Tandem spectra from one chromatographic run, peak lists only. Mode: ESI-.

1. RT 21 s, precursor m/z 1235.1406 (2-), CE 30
strong (>30%): 606.0774
medium (5-30%): 78.9577 176.1829 272.9575 282.0392 304.2354 304.2700 362.0067 384.9860 402.9967 711.3393 813.2306 844.0067 925.0264 1023.3033 1394.1940 1553.2035 1584.8091 1967.3059
weak (<5%): 73.7431

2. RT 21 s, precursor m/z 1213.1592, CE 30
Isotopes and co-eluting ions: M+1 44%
strong (>30%): 606.0745
medium (5-30%): 78.9577 158.9241 272.9566 282.0378 304.2316 323.0294 384.9832 402.9939
weak (<5%): 111.0193 223.9223 305.0159 362.0063 508.2088 1193.9329 1201.5704

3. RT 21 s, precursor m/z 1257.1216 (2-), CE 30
strong (>30%): 304.2288 606.0725 711.4806
medium (5-30%): 78.6841 78.9578 94.7295 123.5262 178.0289 384.9849 598.2709 1594.4794

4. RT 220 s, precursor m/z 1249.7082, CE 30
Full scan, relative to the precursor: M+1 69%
strong (>30%): 87.0076 290.0886 304.2225 304.2600 312.0700 711.3160 1189.6777
medium (5-30%): 89.0793 218.1823 736.6346

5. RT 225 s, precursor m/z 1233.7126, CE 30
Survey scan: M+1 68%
strong (>30%): 87.0074 290.0883 304.2463 312.0689 1151.7021 1173.6829
medium (5-30%): 112.1203 142.0491 183.8798 210.0383 611.4153 711.3546 716.4266 723.2873

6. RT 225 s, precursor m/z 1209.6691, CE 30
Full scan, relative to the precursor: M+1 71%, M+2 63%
strong (>30%): 87.0076 290.0886 304.2547 1151.7023
medium (5-30%): 279.1287 304.2204 305.9133 668.2471 714.1671

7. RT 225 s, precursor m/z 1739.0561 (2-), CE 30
strong (>30%): 87.0075 290.0884 1151.6982 1152.7072
medium (5-30%): 77.5617 99.4776 114.0777 280.9752 304.2318 304.2658 553.2526 710.9948 1042.4432 1477.0270 1795.9429 2069.5134

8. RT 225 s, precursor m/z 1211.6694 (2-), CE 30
strong (>30%): 87.0076 290.0893 304.2532 714.1879
medium (5-30%): 84.2802 201.3128 260.4936 334.0121 1151.7024 1211.6617 1345.1755 2395.6704

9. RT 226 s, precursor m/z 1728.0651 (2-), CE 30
strong (>30%): 87.0076 290.0887 304.2454 1151.6970 1152.7061
medium (5-30%): 75.4514 92.0544 97.7095 103.8583 126.0552 132.4063 142.0502 179.3912 217.7188 226.9946 291.0903 404.3709 713.9849 1153.7133 1347.5135 1629.0935 2289.5359 2817.5767

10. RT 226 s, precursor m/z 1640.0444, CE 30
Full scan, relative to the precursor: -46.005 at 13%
strong (>30%): 281.2488 304.2308
medium (5-30%): 208.3548 321.0684 693.9700 751.1653 1425.4875

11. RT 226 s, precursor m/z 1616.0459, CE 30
strong (>30%): 279.2328 281.2493 304.2382 305.2487
medium (5-30%): 78.4521 173.2037 218.2100 637.1737 820.5218

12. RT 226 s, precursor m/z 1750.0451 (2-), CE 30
strong (>30%): 87.0073 290.0880 304.2516
medium (5-30%): 93.5489 146.9441 171.1136 257.3081 327.6404 418.7642 714.3193 1151.7069 1152.6971 1333.9631 1387.1691 2181.8879

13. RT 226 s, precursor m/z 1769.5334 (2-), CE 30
strong (>30%): 87.0076 290.0892 304.2462 711.2675
medium (5-30%): 117.2447 119.4423 119.8414 120.1776 129.8988 131.6650 231.4662 250.1029 426.7235 560.6565 1151.6854

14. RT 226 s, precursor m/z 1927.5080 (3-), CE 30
strong (>30%): 290.0879 304.2427
medium (5-30%): 95.2506 98.2901 120.6086 122.9758 142.3829 159.4505 171.4478 711.0797 2812.3384 2860.6094

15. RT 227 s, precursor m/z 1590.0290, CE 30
strong (>30%): 304.2253 304.2678
medium (5-30%): 119.2747 122.0854 129.8777 156.5640 267.3789

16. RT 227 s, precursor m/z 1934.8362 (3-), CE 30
strong (>30%): 73.8258 87.0080 114.5799 191.2674 208.0274 290.0888 294.6646 304.2224 304.2603 354.5543 670.4671 753.6180 923.3975 2290.8066 3227.3660

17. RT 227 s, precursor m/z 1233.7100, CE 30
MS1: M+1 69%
strong (>30%): 87.0076 290.0880 304.2453 312.0701 1151.7136 1173.6838
medium (5-30%): 71.0125 113.0234 138.0549 168.0273 210.0380 269.0549 289.8377 426.3860 520.2753 600.0556 624.8707 710.9181 764.8600 890.4733 1162.8427

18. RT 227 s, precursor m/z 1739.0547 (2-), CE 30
strong (>30%): 87.0076 290.0883 304.2394 1151.7042 1152.7134
medium (5-30%): 71.4410 142.0492 160.6440 291.0983 333.4806 528.1186 748.8177 1153.7108 1378.0460 1458.6932

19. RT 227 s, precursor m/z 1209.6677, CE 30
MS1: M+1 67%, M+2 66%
strong (>30%): 87.0073 290.0887 304.2429 1151.6984
medium (5-30%): 86.9349 177.1169 185.9314 546.3521 710.9820 1154.8069

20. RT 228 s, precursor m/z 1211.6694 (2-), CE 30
strong (>30%): 87.0076 290.0891 304.2466 710.8430 1151.7175
medium (5-30%): 87.9273 133.2668 139.1420 158.2640 264.2782 332.8362 465.3800 911.2970 1069.0663 2264.3506

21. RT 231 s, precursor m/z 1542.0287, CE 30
strong (>30%): 281.2478 304.2458 713.6989
medium (5-30%): 83.6156 181.1358 303.2328 310.7024 795.5107 877.5216

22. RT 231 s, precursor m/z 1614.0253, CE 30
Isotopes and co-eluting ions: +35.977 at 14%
strong (>30%): 281.2485 303.2321 304.2345
medium (5-30%): 74.1376 78.3487 96.6921 118.6320 164.0941 241.8296 645.4395 742.0757 795.5202 925.3168 1492.7003

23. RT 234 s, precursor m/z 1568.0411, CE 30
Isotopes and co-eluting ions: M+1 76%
strong (>30%): 279.2325 281.2480 304.2460
medium (5-30%): 90.4959 114.4284 115.2225 184.2930 280.2364 282.2521 303.2340 304.5218 771.5218 795.5088

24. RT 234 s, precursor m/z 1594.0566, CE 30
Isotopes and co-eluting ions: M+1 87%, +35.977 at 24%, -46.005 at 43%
strong (>30%): 281.2498 304.2473
medium (5-30%): 75.6576 135.0780 141.1731 291.1275 355.1805 908.7696

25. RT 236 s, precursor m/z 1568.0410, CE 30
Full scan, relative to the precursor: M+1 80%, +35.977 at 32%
strong (>30%): 279.2325 281.2489 304.2582
medium (5-30%): 98.2960 120.7379 123.3027 174.6772 237.3489 353.8772 579.9275

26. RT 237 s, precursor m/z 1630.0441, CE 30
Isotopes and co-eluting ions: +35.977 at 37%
strong (>30%): 255.2332 304.2403 857.5124
medium (5-30%): 73.3031 95.2567 157.2753 177.3939 213.3704 241.0125 328.8079 443.3111 489.3792 711.2274

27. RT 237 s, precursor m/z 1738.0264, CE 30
strong (>30%): 78.9577 152.9949 241.0119 255.2330 303.2324 304.2619 857.5240 858.5303
medium (5-30%): 71.6009 167.8218 211.1136 246.4292 256.2352 391.2246 553.2780 714.1180 991.4401

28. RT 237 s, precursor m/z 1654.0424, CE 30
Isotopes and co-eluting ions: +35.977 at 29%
strong (>30%): 304.2391 857.5150
medium (5-30%): 76.2451 87.1308 104.9405 125.6566 161.7439 210.8831 237.6213 266.7120 554.6792 714.2309 1043.7998

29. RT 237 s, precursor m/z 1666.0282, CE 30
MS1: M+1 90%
strong (>30%): 152.9946 241.0121 253.2166 255.2334 304.2579 857.5046
medium (5-30%): 97.8425 129.6222 164.0344 230.7715 714.1529

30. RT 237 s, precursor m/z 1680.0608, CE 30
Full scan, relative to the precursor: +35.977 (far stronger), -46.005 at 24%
strong (>30%): 255.2335 304.2343 857.5295
medium (5-30%): 75.3575 77.8470 93.1288 130.9314 137.3924 150.2871 240.4951 281.6216 423.8070 441.5533 470.2493 582.1168 858.5128

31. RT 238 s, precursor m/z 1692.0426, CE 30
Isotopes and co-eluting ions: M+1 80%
strong (>30%): 241.0121 255.2326 304.2392 833.5187 857.5204
medium (5-30%): 72.6430 78.9576 96.1666 109.8704 162.4183 177.7078 281.2472 349.7526 1685.7651

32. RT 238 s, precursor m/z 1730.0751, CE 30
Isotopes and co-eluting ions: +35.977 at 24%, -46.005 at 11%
strong (>30%): 255.2322 304.2307 857.5148 858.5191
medium (5-30%): 104.9854 112.6770 115.3915 132.7349 202.3906 241.0109 301.4507 303.2331 349.7736 395.1544 588.8383 714.2357 915.8471 1457.4288 1624.7162

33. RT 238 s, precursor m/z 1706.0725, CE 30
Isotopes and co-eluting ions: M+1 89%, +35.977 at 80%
strong (>30%): 241.0118 255.2329 304.2319 857.5097
medium (5-30%): 78.9578 81.1436 107.5725 148.3870 152.9948 161.5399 246.6279 264.1890 292.7101 303.2354 374.1726 391.2262 430.7655 461.7073 920.9024 1089.8171

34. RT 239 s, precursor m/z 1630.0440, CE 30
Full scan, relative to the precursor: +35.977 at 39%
strong (>30%): 304.2575 857.5070 858.5128
medium (5-30%): 84.0583 158.8879 216.3730 397.7460 790.1732

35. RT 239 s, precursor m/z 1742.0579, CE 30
strong (>30%): 241.0115 255.2333 303.2343 857.5196 883.5380
medium (5-30%): 78.9576 152.9951 223.0010 281.2487 304.2305 304.2704 391.2254
weak (<5%): 70.8475 74.1885 77.5567 96.9686 159.2418 259.2404 297.0405 714.2388 857.3329

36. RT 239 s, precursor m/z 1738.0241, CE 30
strong (>30%): 255.2327 304.2292 304.2690 714.3519 857.5211
medium (5-30%): 83.0017 108.1075 127.1730 241.0115 451.3267 505.7787 714.2294

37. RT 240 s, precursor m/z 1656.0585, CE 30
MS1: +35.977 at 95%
strong (>30%): 304.2314 714.1922 857.5089 883.5286
medium (5-30%): 81.9050 93.6570 121.8509 128.5966 144.7091 167.1978 207.4240 303.2340 323.1658 356.8305 532.0427 1140.1699

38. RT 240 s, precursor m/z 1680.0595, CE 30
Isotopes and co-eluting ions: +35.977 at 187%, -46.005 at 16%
strong (>30%): 304.2466 857.5150
medium (5-30%): 79.0789 80.2103 96.7645 114.1401 123.6296 143.3602 243.2644 300.4988 303.2331 365.4636 883.5355 1062.7921

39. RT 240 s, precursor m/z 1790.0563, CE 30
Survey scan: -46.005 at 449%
strong (>30%): 78.9579 241.0109 281.2486 304.2354 883.5227 884.5339
medium (5-30%): 106.6784 152.9947 199.8391 303.2351 388.2956 417.2412 568.8893 711.1616 1166.3171

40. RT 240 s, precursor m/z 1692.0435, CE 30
strong (>30%): 78.9578 241.0110 255.2324 303.2351 304.2296 471.7344 714.2007 807.5016 833.5246 857.5167 883.5341
medium (5-30%): 94.9737 97.8144 114.9808 167.2935 281.2498 388.1886 444.5567 535.6185 539.1446 688.1413 898.5592

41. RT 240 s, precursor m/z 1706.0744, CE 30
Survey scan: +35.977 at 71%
strong (>30%): 241.0111 281.2484 303.2330 883.5357
medium (5-30%): 78.9576 152.9956 223.0011 304.2332 417.2423 579.2952
weak (<5%): 96.9686 98.1701 259.2435 601.2833 713.7394 714.1860

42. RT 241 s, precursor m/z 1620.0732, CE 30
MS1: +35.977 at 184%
strong (>30%): 281.2472 304.2477 305.2482
medium (5-30%): 81.1913 87.2036 329.2492 345.9347

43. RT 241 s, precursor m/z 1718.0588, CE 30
strong (>30%): 241.0117 281.2487 833.5184 883.5354
medium (5-30%): 78.9577 152.9950 223.0013 253.2168 255.2335 279.2327 297.0383 303.2328 304.2461 579.2963
weak (<5%): 92.6128 96.9682 98.1700 259.0226 259.2419 281.2835 391.2220 417.2405 713.8892 883.7302

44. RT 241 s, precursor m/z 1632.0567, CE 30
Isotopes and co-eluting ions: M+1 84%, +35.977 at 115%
strong (>30%): 304.2368 833.5184
medium (5-30%): 117.8703 145.4465 274.0015 681.9548 691.7966 711.1170 808.3154 911.7538 1224.5603

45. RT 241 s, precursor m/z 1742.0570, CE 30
strong (>30%): 241.0125 304.2314 857.5107 883.5427
medium (5-30%): 74.7405 104.9053 152.9945 255.2340 281.2478 728.8148 882.3935 1433.2861

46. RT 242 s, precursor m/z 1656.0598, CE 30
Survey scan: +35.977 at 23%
strong (>30%): 304.2587 714.1449
medium (5-30%): 74.4380 92.3700 99.1218 176.3747 195.0514 241.0124 249.9289 281.2489 398.0098 716.1794 1212.0580

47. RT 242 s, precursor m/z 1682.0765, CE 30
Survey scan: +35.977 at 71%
strong (>30%): 78.9578 241.0114 281.2484 303.2325 883.5369 884.5388
medium (5-30%): 96.9688 152.9945 223.0014 282.2527 297.0396 304.2326 304.2706 417.2412 579.2922
weak (<5%): 138.4965 259.0231 259.2416 363.3692 714.2917 1296.6591

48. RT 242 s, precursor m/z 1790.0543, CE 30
strong (>30%): 241.0112 281.2484 303.2334 304.2558 883.5380
medium (5-30%): 78.3266 78.9577 93.3925 152.9951 223.0012 247.1627 410.3033 700.7109 714.4037 883.3766 932.7769 967.2827 1009.5191

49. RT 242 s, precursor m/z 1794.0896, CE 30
strong (>30%): 304.2467
medium (5-30%): 96.7133 169.5107 177.7531 194.8216 281.2486 381.0780 711.1586 884.5447 910.5478

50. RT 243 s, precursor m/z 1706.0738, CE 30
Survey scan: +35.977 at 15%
strong (>30%): 241.0111 281.2483 303.2332 883.5350
medium (5-30%): 78.9577 152.9948 304.2557 417.2410 579.2952
weak (<5%): 74.7840 91.1262 96.9683 128.4106 134.4883 140.4106 160.2575 191.4029 222.9999 469.1280 713.8035 1494.9889 1629.6639

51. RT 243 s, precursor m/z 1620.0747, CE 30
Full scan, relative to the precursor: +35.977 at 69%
strong (>30%): 281.2475 304.2248 304.2654 305.2498
medium (5-30%): 79.7285 484.4238 1128.5228

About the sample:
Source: Homo sapiens
Mass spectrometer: Thermo Q Exactive HF hybrid Orbitrap
Genotype: HADHA mutant
Mass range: highmz
Time: 12 days
Method: reversed phase C18, negative mode
Material: iPSC-derived cardiomyocytes
Treatment: fatty acid supplementation
Title: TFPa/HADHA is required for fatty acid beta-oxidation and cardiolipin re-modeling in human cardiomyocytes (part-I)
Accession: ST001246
